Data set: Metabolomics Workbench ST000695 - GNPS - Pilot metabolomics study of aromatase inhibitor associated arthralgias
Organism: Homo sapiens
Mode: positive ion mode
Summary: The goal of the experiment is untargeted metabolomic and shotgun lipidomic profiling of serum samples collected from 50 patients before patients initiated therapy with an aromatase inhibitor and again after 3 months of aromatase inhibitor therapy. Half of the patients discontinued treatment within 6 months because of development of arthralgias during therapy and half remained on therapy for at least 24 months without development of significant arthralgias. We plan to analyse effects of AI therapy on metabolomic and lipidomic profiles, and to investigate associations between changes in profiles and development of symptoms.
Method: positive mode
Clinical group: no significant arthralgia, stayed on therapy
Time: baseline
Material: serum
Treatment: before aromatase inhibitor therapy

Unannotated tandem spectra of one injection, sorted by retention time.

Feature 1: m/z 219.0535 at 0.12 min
| m/z | rel. int. |
|---|---|
| 54.9846 | 34 |
| 56.9636 | 24 |
| 98.9703 | 999 |
| 116.9790 | 49 |
| 158.9872 | 249 |
| 159.0231 | 188 |
| 176.9944 | 35 |
| 177.0316 | 34 |
| 203.1316 | 27 |

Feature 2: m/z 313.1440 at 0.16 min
| m/z | rel. int. |
|---|---|
| 59.0634 | 37 |
| 91.0555 | 821 |
| 118.0868 | 178 |
| 119.0885 | 66 |
| 149.0234 | 999 |
| 162.1014 | 46 |
| 205.0868 | 443 |
| 271.9411 | 40 |
| 278.2165 | 81 |
| 296.1933 | 83 |
| 313.1416 | 332 |

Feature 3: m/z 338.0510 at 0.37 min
| m/z | rel. int. |
|---|---|
| 71.0373 | 94 |
| 73.0342 | 50 |
| 88.0639 | 248 |
| 90.0601 | 37 |
| 144.1009 | 602 |
| 164.0289 | 50 |
| 177.0441 | 999 |
| 179.0417 | 962 |
| 194.0707 | 108 |
| 203.0556 | 83 |
| 230.0416 | 73 |
| 230.0549 | 29 |
| 232.0405 | 206 |
| 285.0548 | 98 |
| 285.0628 | 65 |
| 288.0230 | 131 |
| 320.0519 | 104 |
| 338.0464 | 142 |

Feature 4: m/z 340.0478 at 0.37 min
| m/z | rel. int. |
|---|---|
| 71.0364 | 61 |
| 73.0354 | 42 |
| 80.9507 | 306 |
| 88.0681 | 251 |
| 112.8925 | 155 |
| 112.8992 | 155 |
| 138.9056 | 344 |
| 164.0242 | 374 |
| 176.0667 | 797 |
| 177.0415 | 194 |
| 179.0387 | 999 |
| 181.0413 | 262 |
| 181.0521 | 196 |
| 286.7724 | 618 |
| 287.0413 | 247 |
| 287.0580 | 247 |
| 323.0952 | 175 |

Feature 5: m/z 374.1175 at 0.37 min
| m/z | rel. int. |
|---|---|
| 80.9501 | 158 |
| 82.9447 | 75 |
| 96.9215 | 375 |
| 98.9209 | 87 |
| 151.0838 | 142 |
| 203.0517 | 999 |
| 210.0589 | 96 |
| 212.8377 | 645 |
| 214.8351 | 768 |
| 229.8657 | 89 |
| 231.8607 | 121 |
| 256.8168 | 66 |
| 265.8394 | 84 |
| 267.8376 | 343 |
| 318.8446 | 166 |
| 318.9714 | 108 |
| 320.9656 | 461 |
| 374.1194 | 681 |

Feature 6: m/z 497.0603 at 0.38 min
| m/z | rel. int. |
|---|---|
| 80.9515 | 278 |
| 96.9213 | 261 |
| 98.9172 | 231 |
| 198.8590 | 571 |
| 207.0049 | 185 |
| 236.8874 | 198 |
| 238.8833 | 199 |
| 244.9559 | 383 |
| 256.8178 | 454 |
| 260.9267 | 208 |
| 272.7897 | 377 |
| 274.7879 | 214 |
| 299.0017 | 267 |
| 316.7709 | 999 |
| 356.8001 | 195 |
| 388.7064 | 737 |
| 390.7074 | 859 |
| 414.7531 | 813 |

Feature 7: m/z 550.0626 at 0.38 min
| m/z | rel. int. |
|---|---|
| 112.8959 | 291 |
| 114.8918 | 152 |
| 139.9080 | 136 |
| 202.9662 | 79 |
| 219.0259 | 85 |
| 244.9496 | 45 |
| 260.9221 | 140 |
| 270.8297 | 190 |
| 287.9854 | 196 |
| 291.9158 | 49 |
| 292.8787 | 271 |
| 303.9504 | 101 |
| 388.7163 | 171 |
| 467.9221 | 125 |
| 467.9473 | 374 |
| 490.1457 | 999 |
| 492.1488 | 192 |
| 550.0594 | 203 |

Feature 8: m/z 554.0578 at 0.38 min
| m/z | rel. int. |
|---|---|
| 112.8976 | 999 |
| 114.8933 | 223 |
| 114.8991 | 149 |
| 165.9622 | 179 |
| 167.0349 | 179 |
| 192.0382 | 64 |
| 208.0123 | 133 |
| 226.0276 | 625 |
| 226.1001 | 139 |
| 226.1101 | 556 |
| 246.7720 | 145 |
| 278.8949 | 154 |
| 331.9951 | 253 |
| 390.0294 | 456 |
| 390.1116 | 456 |
| 471.7522 | 201 |
| 471.9177 | 201 |
| 554.0502 | 652 |

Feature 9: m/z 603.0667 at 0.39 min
| m/z | rel. int. |
|---|---|
| 112.8947 | 843 |
| 114.8927 | 490 |
| 116.8944 | 533 |
| 260.9264 | 544 |
| 262.9312 | 437 |
| 268.8305 | 387 |
| 270.8257 | 332 |
| 276.9154 | 532 |
| 292.8756 | 403 |
| 294.8710 | 405 |
| 306.9152 | 413 |
| 322.8796 | 454 |
| 422.6522 | 312 |
| 438.7953 | 282 |
| 460.8474 | 506 |
| 482.8855 | 999 |
| 506.1309 | 303 |
| 542.8623 | 392 |

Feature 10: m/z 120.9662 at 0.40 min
| m/z | rel. int. |
|---|---|
| 61.0393 | 548 |
| 63.3352 | 37 |
| 79.9878 | 358 |
| 120.9626 | 999 |

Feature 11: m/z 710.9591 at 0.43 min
| m/z | rel. int. |
|---|---|
| 136.9403 | 151 |
| 202.9699 | 124 |
| 218.9425 | 253 |
| 234.9181 | 119 |
| 268.9958 | 141 |
| 284.9719 | 420 |
| 292.8731 | 323 |
| 300.9471 | 355 |
| 316.9182 | 130 |
| 334.8920 | 211 |
| 448.9731 | 400 |
| 464.9544 | 323 |
| 514.8718 | 308 |
| 530.9840 | 282 |
| 546.9562 | 729 |
| 612.8445 | 408 |
| 612.9692 | 135 |
| 710.9591 | 999 |

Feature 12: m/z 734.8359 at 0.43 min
| m/z | rel. int. |
|---|---|
| 112.8960 | 95 |
| 136.9387 | 89 |
| 218.9419 | 65 |
| 276.8968 | 90 |
| 292.8739 | 507 |
| 316.9171 | 165 |
| 374.8727 | 90 |
| 398.9190 | 51 |
| 440.9205 | 44 |
| 456.8808 | 277 |
| 472.8641 | 299 |
| 538.8717 | 112 |
| 554.8322 | 49 |
| 554.8616 | 304 |
| 570.8292 | 111 |
| 636.8555 | 255 |
| 652.8427 | 151 |
| 734.8350 | 999 |

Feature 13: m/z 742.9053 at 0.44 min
| m/z | rel. int. |
|---|---|
| 136.9398 | 175 |
| 202.9702 | 60 |
| 218.9434 | 205 |
| 234.9149 | 93 |
| 284.9724 | 156 |
| 300.9452 | 527 |
| 316.9182 | 356 |
| 382.9473 | 167 |
| 398.9237 | 188 |
| 464.9507 | 427 |
| 480.9244 | 420 |
| 496.9056 | 65 |
| 546.9647 | 85 |
| 562.9322 | 610 |
| 578.9062 | 334 |
| 644.9235 | 245 |
| 660.9058 | 87 |
| 742.9119 | 999 |

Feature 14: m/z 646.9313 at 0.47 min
| m/z | rel. int. |
|---|---|
| 136.9421 | 251 |
| 218.9414 | 432 |
| 220.9428 | 385 |
| 284.9760 | 312 |
| 300.9447 | 663 |
| 302.9438 | 503 |
| 316.9216 | 365 |
| 318.9160 | 378 |
| 406.9115 | 267 |
| 464.9567 | 393 |
| 466.9511 | 349 |
| 480.9227 | 333 |
| 482.9258 | 598 |
| 548.7841 | 299 |
| 548.9659 | 310 |
| 564.9271 | 435 |
| 586.8899 | 320 |
| 646.9233 | 999 |

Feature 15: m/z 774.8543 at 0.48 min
| m/z | rel. int. |
|---|---|
| 136.9390 | 125 |
| 218.9424 | 180 |
| 234.9144 | 215 |
| 300.9444 | 162 |
| 316.9187 | 556 |
| 332.8887 | 149 |
| 398.9264 | 149 |
| 414.8975 | 175 |
| 480.9275 | 197 |
| 496.8969 | 536 |
| 512.8693 | 110 |
| 578.8964 | 520 |
| 594.8498 | 63 |
| 594.8798 | 583 |
| 610.8489 | 64 |
| 676.8692 | 410 |
| 692.8452 | 68 |
| 774.8531 | 999 |

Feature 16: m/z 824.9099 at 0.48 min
| m/z | rel. int. |
|---|---|
| 136.9417 | 187 |
| 218.9482 | 308 |
| 300.9469 | 519 |
| 316.9201 | 390 |
| 382.9447 | 231 |
| 398.9215 | 197 |
| 464.9529 | 467 |
| 480.9209 | 720 |
| 530.8228 | 233 |
| 546.9446 | 236 |
| 546.9738 | 473 |
| 562.9243 | 788 |
| 644.9344 | 192 |
| 644.9481 | 257 |
| 660.8955 | 173 |
| 668.7666 | 174 |
| 726.9189 | 999 |
| 824.9208 | 985 |

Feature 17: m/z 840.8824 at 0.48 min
| m/z | rel. int. |
|---|---|
| 300.9421 | 272 |
| 316.9161 | 146 |
| 316.9298 | 214 |
| 332.8958 | 106 |
| 382.9443 | 125 |
| 398.9222 | 209 |
| 464.9495 | 120 |
| 480.9212 | 320 |
| 496.8975 | 193 |
| 546.9308 | 127 |
| 562.9319 | 609 |
| 578.9195 | 255 |
| 644.9271 | 92 |
| 660.8908 | 137 |
| 660.9158 | 263 |
| 676.8716 | 150 |
| 742.9021 | 242 |
| 840.8790 | 999 |

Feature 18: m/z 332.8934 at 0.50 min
| m/z | rel. int. |
|---|---|
| 136.9404 | 999 |
| 176.8677 | 51 |
| 234.9172 | 954 |
| 332.8964 | 286 |

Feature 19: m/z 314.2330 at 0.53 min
| m/z | rel. int. |
|---|---|
| 60.0831 | 16 |
| 85.0295 | 136 |
| 135.1188 | 24 |
| 144.0994 | 10 |
| 144.1102 | 10 |
| 150.0275 | 7 |
| 153.1270 | 15 |
| 232.0771 | 8 |
| 255.1557 | 111 |
| 297.1477 | 14 |
| 297.1757 | 19 |
| 297.2025 | 19 |
| 314.2314 | 999 |

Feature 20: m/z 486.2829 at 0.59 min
| m/z | rel. int. |
|---|---|
| 55.0562 | 16 |
| 89.0584 | 42 |
| 89.0663 | 63 |
| 100.1112 | 144 |
| 100.1158 | 66 |
| 145.1204 | 80 |
| 203.1626 | 284 |
| 371.2306 | 170 |
| 387.1711 | 44 |
| 469.3333 | 407 |
| 469.3493 | 325 |
| 486.2820 | 999 |

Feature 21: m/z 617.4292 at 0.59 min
| m/z | rel. int. |
|---|---|
| 59.0536 | 21 |
| 133.0882 | 47 |
| 203.1479 | 54 |
| 203.1700 | 22 |
| 299.1416 | 27 |
| 425.1389 | 78 |
| 437.1882 | 134 |
| 453.1681 | 999 |
| 467.1764 | 25 |
| 557.1502 | 37 |
| 600.4495 | 43 |

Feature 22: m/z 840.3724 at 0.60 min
| m/z | rel. int. |
|---|---|
| 425.1340 | 275 |
| 426.1386 | 248 |
| 453.1666 | 924 |
| 454.1710 | 999 |

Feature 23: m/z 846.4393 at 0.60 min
| m/z | rel. int. |
|---|---|
| 119.0859 | 106 |
| 135.0805 | 27 |
| 281.1384 | 62 |
| 415.2106 | 999 |
| 432.2374 | 404 |
| 846.4409 | 161 |

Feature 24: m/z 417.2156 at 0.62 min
| m/z | rel. int. |
|---|---|
| 91.0541 | 15 |
| 115.0545 | 18 |
| 117.0668 | 19 |
| 119.0479 | 19 |
| 119.0859 | 734 |
| 120.0893 | 404 |
| 121.0919 | 103 |
| 133.0626 | 16 |
| 135.0803 | 44 |
| 136.0842 | 29 |
| 282.1414 | 29 |
| 283.1303 | 18 |
| 399.2104 | 40 |
| 417.2143 | 999 |

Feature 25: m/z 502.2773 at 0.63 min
| m/z | rel. int. |
|---|---|
| 88.0772 | 236 |
| 119.0870 | 107 |
| 135.0802 | 7 |
| 281.1394 | 41 |
| 415.2097 | 180 |
| 449.3683 | 52 |
| 485.2649 | 67 |
| 485.3790 | 20 |
| 502.2805 | 999 |

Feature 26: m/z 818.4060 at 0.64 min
| m/z | rel. int. |
|---|---|
| 119.0849 | 99 |
| 135.0804 | 26 |
| 281.1396 | 49 |
| 387.1801 | 211 |
| 404.2067 | 146 |
| 415.2111 | 999 |
| 432.2374 | 499 |
| 818.4073 | 183 |

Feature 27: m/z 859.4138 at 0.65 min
| m/z | rel. int. |
|---|---|
| 59.0653 | 99 |
| 194.1178 | 543 |
| 224.1193 | 37 |
| 252.0965 | 82 |
| 415.2166 | 45 |
| 437.1755 | 52 |
| 445.1982 | 473 |
| 445.2148 | 999 |
| 445.2386 | 114 |
| 453.1602 | 273 |
| 467.2007 | 107 |
| 473.2617 | 786 |
| 483.1671 | 98 |

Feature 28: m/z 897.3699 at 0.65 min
| m/z | rel. int. |
|---|---|
| 453.1667 | 999 |
| 483.1661 | 643 |
| 897.3679 | 165 |

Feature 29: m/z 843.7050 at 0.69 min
| m/z | rel. int. |
|---|---|
| 415.2092 | 142 |
| 416.2105 | 97 |
| 428.2987 | 92 |
| 429.1873 | 69 |
| 429.2229 | 133 |
| 429.3049 | 113 |
| 432.2424 | 35 |
| 437.1931 | 175 |
| 437.2192 | 35 |
| 453.1660 | 999 |
| 454.1659 | 62 |
| 455.1649 | 246 |
| 456.1635 | 208 |
| 456.1820 | 143 |
| 457.1709 | 60 |
| 457.1936 | 36 |
| 483.1681 | 49 |

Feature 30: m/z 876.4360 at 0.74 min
| m/z | rel. int. |
|---|---|
| 119.0859 | 80 |
| 135.0797 | 26 |
| 194.1170 | 177 |
| 252.1002 | 33 |
| 281.1371 | 46 |
| 415.2099 | 707 |
| 416.2111 | 114 |
| 417.2168 | 82 |
| 432.2385 | 265 |
| 445.2119 | 999 |
| 460.2681 | 243 |
| 461.2088 | 40 |
| 461.2722 | 366 |
| 462.2192 | 104 |
| 462.2737 | 298 |
| 859.4142 | 41 |
